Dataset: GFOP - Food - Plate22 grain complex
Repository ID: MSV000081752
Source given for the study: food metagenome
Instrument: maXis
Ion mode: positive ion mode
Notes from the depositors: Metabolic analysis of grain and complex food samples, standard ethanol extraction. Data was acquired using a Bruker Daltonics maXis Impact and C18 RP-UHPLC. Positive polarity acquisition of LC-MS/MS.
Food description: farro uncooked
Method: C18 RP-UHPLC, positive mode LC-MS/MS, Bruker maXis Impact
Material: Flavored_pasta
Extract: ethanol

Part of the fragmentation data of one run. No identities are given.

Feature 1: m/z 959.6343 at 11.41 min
200.122 4
417.246 2
475.301 2
476.329 2
649.416 5
707.442 4
897.691 10
898.702 9
901.730 4
957.158 3
957.673 6
959.639 100

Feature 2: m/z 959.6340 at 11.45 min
87.045 4
475.299 4
649.419 4
765.491 6
823.534 5
897.699 26
898.694 15
899.689 5
959.641 100

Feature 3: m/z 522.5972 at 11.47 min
270.315 6
522.598 100

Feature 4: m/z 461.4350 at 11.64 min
85.101 4
111.043 13
461.434 100

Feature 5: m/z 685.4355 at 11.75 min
685.436 100

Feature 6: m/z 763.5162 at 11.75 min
101.071 100
102.074 4
120.966 7
164.009 15
599.501 9
600.505 5
621.488 14
622.485 7
719.462 8
720.470 3
763.510 7

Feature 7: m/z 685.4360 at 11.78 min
685.436 100

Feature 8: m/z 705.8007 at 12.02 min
394.245 7
452.287 5
475.286 8
551.322 6
641.510 71
642.515 30
690.128 7
690.464 6
705.798 100

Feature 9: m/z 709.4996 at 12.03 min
641.514 100
642.515 46
643.519 13
663.454 5
691.130 4
705.468 5
705.802 46
706.133 71
706.466 37
706.802 12
707.142 6
707.458 4
709.490 4

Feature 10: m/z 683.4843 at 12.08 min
313.272 4
495.269 5
615.416 3
615.496 100
616.499 48
617.503 9
618.507 4

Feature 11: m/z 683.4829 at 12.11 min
495.267 5
615.495 100
616.496 50
617.506 13
681.269 5
681.567 5

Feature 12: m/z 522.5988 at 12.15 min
270.314 5
522.597 100

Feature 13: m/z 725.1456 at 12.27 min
475.291 4
685.439 38
686.437 22
709.476 6
709.813 8
725.148 100

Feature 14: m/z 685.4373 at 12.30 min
683.446 5
685.438 100

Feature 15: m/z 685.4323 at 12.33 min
683.273 5
683.433 5
685.436 100

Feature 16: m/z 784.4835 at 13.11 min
124.085 2
167.979 6
184.074 4
185.992 5
226.026 2
325.212 9
327.219 2
439.223 8
461.206 3
504.246 9
505.256 6
782.439 3
784.487 100

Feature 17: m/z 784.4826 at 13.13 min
167.980 6
184.074 7
185.990 4
325.212 6
326.214 2
439.221 9
440.221 2
461.214 2
482.269 1
504.248 7
505.246 2
741.455 2
742.455 2
782.470 1
784.486 100
